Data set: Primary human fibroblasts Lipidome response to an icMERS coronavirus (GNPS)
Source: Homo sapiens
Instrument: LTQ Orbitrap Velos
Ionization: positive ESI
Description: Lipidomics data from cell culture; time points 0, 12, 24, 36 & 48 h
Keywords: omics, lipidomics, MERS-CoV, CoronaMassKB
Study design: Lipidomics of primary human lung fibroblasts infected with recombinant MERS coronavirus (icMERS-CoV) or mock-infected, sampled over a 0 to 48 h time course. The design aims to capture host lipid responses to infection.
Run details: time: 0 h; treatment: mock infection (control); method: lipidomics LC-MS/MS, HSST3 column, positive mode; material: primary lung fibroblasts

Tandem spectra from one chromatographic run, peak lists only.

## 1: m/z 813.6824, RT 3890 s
[
1. (184.012,100)
2. (795.817,35)
3. (628.726,6)
4. (754.710,5)
]

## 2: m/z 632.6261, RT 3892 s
[
1. (614.762,100)
2. (613.801,38)
3. (263.283,28)
4. (262.284,24)
5. (264.282,15)
6. (602.769,11)
7. (615.702,6)
8. (601.805,6)
9. (266.298,5)
10. (265.255,4)
]

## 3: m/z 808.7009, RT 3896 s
[
1. (264.268,100)
2. (184.073,50)
3. (278.283,38)
4. (252.268,13)
5. (282.278,11)
6. (630.653,6)
7. (266.283,6)
8. (250.252,5)
9. (296.294,4)
]

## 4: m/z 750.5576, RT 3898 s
[
1. (184.073,100)
2. (185.076,23)
3. (186.077,11)
]

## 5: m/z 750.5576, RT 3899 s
[
1. (732.765,100)
2. (184.045,95)
3. (364.281,92)
4. (390.317,86)
5. (626.766,63)
6. (387.413,53)
7. (733.775,33)
8. (392.406,31)
9. (731.985,29)
10. (184.989,25)
]

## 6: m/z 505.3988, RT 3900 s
[
1. (487.557,100)
2. (193.161,8)
3. (123.086,7)
4. (486.778,7)
5. (421.488,6)
6. (151.067,6)
7. (473.511,6)
8. (431.494,5)
9. (488.448,5)
10. (379.454,5)
]

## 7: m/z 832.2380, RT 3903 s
[
1. (299.061,100)
2. (149.044,93)
3. (355.069,88)
4. (285.009,83)
5. (221.083,76)
6. (281.050,59)
7. (359.027,51)
8. (225.042,50)
9. (184.073,50)
10. (239.094,48)
]

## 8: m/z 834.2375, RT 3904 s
[
1. (355.069,100)
2. (357.066,71)
3. (299.061,62)
4. (149.044,61)
5. (221.084,58)
6. (356.069,51)
7. (184.073,44)
8. (281.050,37)
9. (239.094,35)
10. (285.009,31)
]

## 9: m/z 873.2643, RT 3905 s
[
1. (184.073,100)
2. (761.516,12)
3. (146.981,12)
4. (813.567,6)
5. (302.795,6)
6. (544.687,5)
7. (805.543,5)
8. (846.077,5)
9. (250.990,5)
10. (448.004,5)
]

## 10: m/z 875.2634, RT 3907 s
[
1. (184.073,100)
2. (733.607,15)
3. (734.612,12)
4. (164.008,11)
5. (120.966,7)
6. (185.077,6)
]

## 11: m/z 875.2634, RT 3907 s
[
1. (733.866,100)
2. (831.709,82)
3. (832.732,50)
4. (856.902,48)
5. (815.893,45)
6. (857.882,44)
7. (734.811,40)
8. (184.079,30)
9. (816.899,20)
10. (689.868,15)
]

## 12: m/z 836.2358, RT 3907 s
[
1. (357.066,100)
2. (184.073,94)
3. (149.044,55)
4. (652.597,54)
5. (355.068,52)
6. (356.070,48)
7. (299.061,41)
8. (301.058,41)
9. (221.083,40)
10. (358.067,33)
]

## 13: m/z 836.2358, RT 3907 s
[
1. (357.090,100)
2. (776.700,60)
3. (355.104,54)
4. (356.101,53)
5. (358.061,39)
6. (359.064,31)
7. (777.695,27)
8. (283.028,20)
9. (281.014,17)
10. (505.166,17)
]

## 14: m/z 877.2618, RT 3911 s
[
1. (736.744,100)
2. (735.747,86)
3. (184.085,73)
4. (833.808,57)
5. (859.906,40)
6. (858.956,32)
7. (817.903,22)
8. (818.795,21)
9. (834.809,20)
10. (817.144,20)
]

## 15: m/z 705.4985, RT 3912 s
[
1. (579.357,100)
2. (705.498,78)
3. (453.218,66)
4. (327.077,24)
5. (184.073,10)
]

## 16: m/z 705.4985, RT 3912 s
[
1. (579.430,100)
2. (453.294,12)
3. (580.175,4)
]

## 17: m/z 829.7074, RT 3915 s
[
1. (688.751,100)
2. (184.037,34)
3. (811.842,21)
4. (687.804,6)
]

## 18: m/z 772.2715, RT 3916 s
[
1. (221.083,100)
2. (225.042,79)
3. (239.094,66)
4. (149.044,59)
5. (299.061,51)
6. (184.073,44)
7. (295.102,35)
8. (281.050,31)
9. (167.055,18)
10. (369.121,14)
]

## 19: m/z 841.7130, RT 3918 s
[
1. (184.032,100)
2. (823.892,53)
3. (782.732,30)
4. (781.775,19)
5. (656.719,10)
6. (823.080,6)
]

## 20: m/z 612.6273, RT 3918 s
[
1. (357.080,100)
2. (355.095,56)
3. (594.802,36)
4. (356.101,34)
5. (262.236,18)
6. (264.238,12)
7. (547.722,10)
8. (595.648,9)
9. (579.109,9)
10. (593.912,8)
]

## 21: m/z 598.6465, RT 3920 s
[
1. (240.112,100)
2. (201.127,68)
3. (241.120,54)
4. (246.184,43)
5. (202.130,30)
6. (579.624,28)
7. (357.231,28)
8. (231.091,24)
9. (204.137,19)
10. (297.333,11)
]

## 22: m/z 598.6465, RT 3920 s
[
1. (580.714,100)
2. (563.672,23)
3. (357.215,17)
4. (579.826,15)
5. (581.592,13)
6. (562.737,13)
7. (201.096,6)
8. (242.144,4)
]

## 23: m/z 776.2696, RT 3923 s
[
1. (184.073,100)
2. (221.083,18)
3. (225.042,14)
4. (149.044,14)
5. (239.094,12)
6. (223.079,11)
7. (185.076,10)
8. (227.038,9)
9. (241.090,8)
10. (222.084,8)
]

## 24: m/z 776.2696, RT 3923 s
[
1. (759.352,100)
2. (371.119,86)
3. (297.074,75)
4. (221.047,60)
5. (184.040,58)
6. (223.026,55)
7. (758.671,54)
8. (295.140,48)
9. (372.104,44)
10. (370.135,41)
]

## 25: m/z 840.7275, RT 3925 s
[
1. (184.073,100)
2. (657.630,38)
3. (781.622,26)
4. (146.981,11)
5. (656.623,8)
6. (185.077,5)
]

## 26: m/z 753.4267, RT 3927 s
[
1. (379.439,100)
2. (736.279,63)
3. (361.404,37)
4. (340.037,20)
5. (392.329,11)
6. (697.640,9)
7. (696.645,9)
8. (393.425,8)
9. (735.010,5)
]

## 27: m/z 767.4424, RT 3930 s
[
1. (393.418,100)
2. (749.876,43)
3. (375.399,36)
4. (750.577,30)
5. (711.653,23)
6. (626.635,17)
7. (340.024,15)
8. (748.767,12)
9. (710.677,8)
10. (708.645,5)
]

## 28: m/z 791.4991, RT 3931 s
[
1. (606.665,100)
2. (435.450,95)
3. (417.460,48)
4. (184.046,28)
5. (774.556,25)
6. (322.016,18)
7. (773.812,16)
8. (605.709,13)
9. (772.834,9)
10. (650.722,5)
]

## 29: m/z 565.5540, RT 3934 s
[
1. (309.325,100)
2. (547.634,64)
3. (281.292,57)
4. (536.659,47)
5. (537.672,45)
6. (546.663,30)
7. (327.354,22)
8. (299.314,20)
9. (282.261,14)
10. (297.292,14)
]

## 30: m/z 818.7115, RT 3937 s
[
1. (184.014,100)
2. (800.792,38)
3. (185.008,22)
4. (311.297,13)
5. (677.722,11)
6. (186.024,7)
]

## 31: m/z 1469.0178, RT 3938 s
[
1. (897.678,100)
2. (1451.438,74)
3. (879.700,74)
4. (895.703,68)
5. (871.794,68)
6. (869.739,62)
7. (878.813,57)
8. (849.531,56)
9. (1450.694,50)
10. (1408.767,44)
]

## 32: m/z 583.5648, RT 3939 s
[
1. (565.628,100)
2. (566.566,38)
3. (343.255,30)
4. (564.591,23)
5. (548.684,18)
6. (527.593,18)
7. (231.097,14)
8. (240.105,10)
9. (229.165,10)
10. (242.107,10)
]

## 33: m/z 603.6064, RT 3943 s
[
1. (585.711,100)
2. (252.270,15)
3. (463.465,14)
4. (477.539,13)
5. (519.610,13)
6. (421.444,12)
7. (449.484,12)
8. (393.437,12)
9. (567.682,11)
10. (435.492,11)
]

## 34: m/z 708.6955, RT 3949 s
[
1. (691.767,100)
2. (690.794,84)
3. (650.732,78)
4. (652.616,51)
5. (409.390,44)
6. (632.695,41)
7. (603.656,29)
8. (651.707,27)
9. (689.798,21)
10. (673.837,19)
]

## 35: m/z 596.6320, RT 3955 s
[
1. (579.713,100)
2. (578.765,91)
3. (296.344,64)
4. (268.295,52)
5. (201.148,48)
6. (295.363,40)
7. (267.292,38)
8. (561.695,25)
9. (577.757,24)
10. (297.319,23)
]

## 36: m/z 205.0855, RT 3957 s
[
1. (149.113,100)
2. (145.116,21)
3. (187.166,21)
4. (164.079,18)
5. (123.146,14)
6. (201.179,9)
7. (144.188,8)
]

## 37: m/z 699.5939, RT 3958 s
[
1. (429.356,100)
2. (681.686,50)
3. (357.325,47)
4. (375.311,15)
5. (680.791,5)
6. (269.291,4)
]

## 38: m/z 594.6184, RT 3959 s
[
1. (295.317,100)
2. (267.279,87)
3. (323.357,56)
4. (239.236,37)
5. (576.718,36)
6. (328.366,21)
7. (309.364,18)
8. (310.358,16)
9. (300.327,15)
10. (356.409,13)
]

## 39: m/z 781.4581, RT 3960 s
[
1. (407.433,100)
2. (389.464,44)
3. (764.522,20)
4. (340.027,15)
5. (763.848,12)
]

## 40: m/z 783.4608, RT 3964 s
[
1. (407.433,100)
2. (409.457,81)
3. (766.621,67)
4. (408.465,42)
5. (389.448,36)
6. (765.994,31)
7. (391.424,28)
8. (390.458,26)
9. (341.970,12)
10. (340.050,11)
]

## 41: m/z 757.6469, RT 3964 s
[
1. (739.800,100)
2. (699.729,44)
3. (738.765,16)
4. (672.789,13)
5. (697.627,12)
6. (721.874,11)
7. (645.633,11)
8. (644.710,9)
9. (505.407,9)
10. (503.234,9)
]

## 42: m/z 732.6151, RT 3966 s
[
1. (184.073,100)
2. (120.995,41)
3. (102.985,10)
4. (193.016,8)
]

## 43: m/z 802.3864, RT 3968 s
[
1. (184.047,100)
2. (661.703,79)
3. (784.898,35)
4. (783.946,34)
5. (184.905,10)
6. (742.845,7)
7. (759.780,6)
8. (741.908,5)
9. (743.760,5)
]

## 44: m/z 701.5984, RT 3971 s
[
1. (683.727,100)
2. (430.417,95)
3. (431.398,84)
4. (682.676,65)
5. (429.390,50)
6. (358.356,45)
7. (359.324,34)
8. (357.359,31)
9. (376.375,13)
10. (377.358,11)
]

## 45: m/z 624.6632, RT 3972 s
[
1. (606.818,100)
2. (605.845,28)
3. (267.335,13)
4. (338.421,11)
5. (588.772,8)
6. (607.831,7)
]

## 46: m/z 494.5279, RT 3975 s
[
1. (476.564,100)
2. (439.321,73)
]

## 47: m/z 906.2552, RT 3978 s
[
1. (355.069,100)
2. (359.028,84)
3. (221.084,57)
4. (299.061,51)
5. (149.044,47)
6. (341.017,42)
7. (225.042,42)
8. (239.094,36)
9. (429.088,33)
10. (281.050,31)
]

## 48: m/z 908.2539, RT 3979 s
[
1. (355.069,100)
2. (359.027,92)
3. (149.044,82)
4. (221.084,77)
5. (299.061,67)
6. (225.042,64)
7. (357.067,54)
8. (239.094,51)
9. (361.025,49)
10. (341.017,46)
]

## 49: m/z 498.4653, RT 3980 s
[
1. (498.465,100)
2. (479.537,1)
3. (269.302,1)
]

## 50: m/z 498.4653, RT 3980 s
[
1. (479.665,100)
]

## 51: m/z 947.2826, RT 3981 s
[
1. (929.019,100)
2. (930.021,63)
3. (887.876,23)
4. (886.898,22)
5. (888.973,21)
6. (911.915,20)
7. (898.016,20)
8. (910.960,20)
9. (871.063,11)
10. (915.034,11)
]

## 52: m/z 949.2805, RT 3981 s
[
1. (931.012,100)
2. (932.003,71)
3. (914.036,45)
4. (890.954,25)
5. (864.828,23)
6. (889.262,19)
7. (891.979,17)
8. (913.250,16)
9. (933.088,13)
10. (717.151,12)
]

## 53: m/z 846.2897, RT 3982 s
[
1. (221.083,100)
2. (225.042,84)
3. (184.073,67)
4. (239.094,65)
5. (149.044,59)
6. (299.061,49)
7. (295.102,33)
8. (281.050,26)
9. (167.055,15)
10. (355.068,14)
]

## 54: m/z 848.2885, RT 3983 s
[
1. (221.083,100)
2. (225.042,90)
3. (149.044,69)
4. (239.094,66)
5. (184.073,42)
6. (299.061,40)
7. (295.102,28)
8. (281.050,23)
9. (222.084,23)
10. (226.042,22)
]

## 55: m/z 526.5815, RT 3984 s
[
1. (507.864,100)
2. (508.860,5)
]

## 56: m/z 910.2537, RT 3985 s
[
1. (149.044,100)
2. (357.067,99)
3. (361.025,94)
4. (221.083,77)
5. (225.042,67)
6. (355.068,62)
7. (299.061,62)
8. (359.028,61)
9. (356.070,54)
10. (239.094,54)
]

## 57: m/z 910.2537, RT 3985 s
[
1. (431.116,100)
2. (430.132,49)
3. (432.117,47)
4. (357.089,42)
5. (429.122,35)
6. (433.200,32)
7. (355.072,26)
8. (356.086,22)
9. (893.143,21)
10. (343.028,20)
]

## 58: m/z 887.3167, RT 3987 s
[
1. (868.964,100)
2. (869.950,79)
3. (827.910,30)
4. (826.984,28)
5. (798.996,14)
6. (828.955,14)
7. (851.979,14)
8. (840.921,9)
9. (829.866,9)
10. (855.958,8)
]

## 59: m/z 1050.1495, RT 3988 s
[
1. (525.578,100)
2. (526.582,53)
3. (524.575,50)
]

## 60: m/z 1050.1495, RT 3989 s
[
1. (525.680,100)
2. (524.793,51)
3. (526.579,43)
]
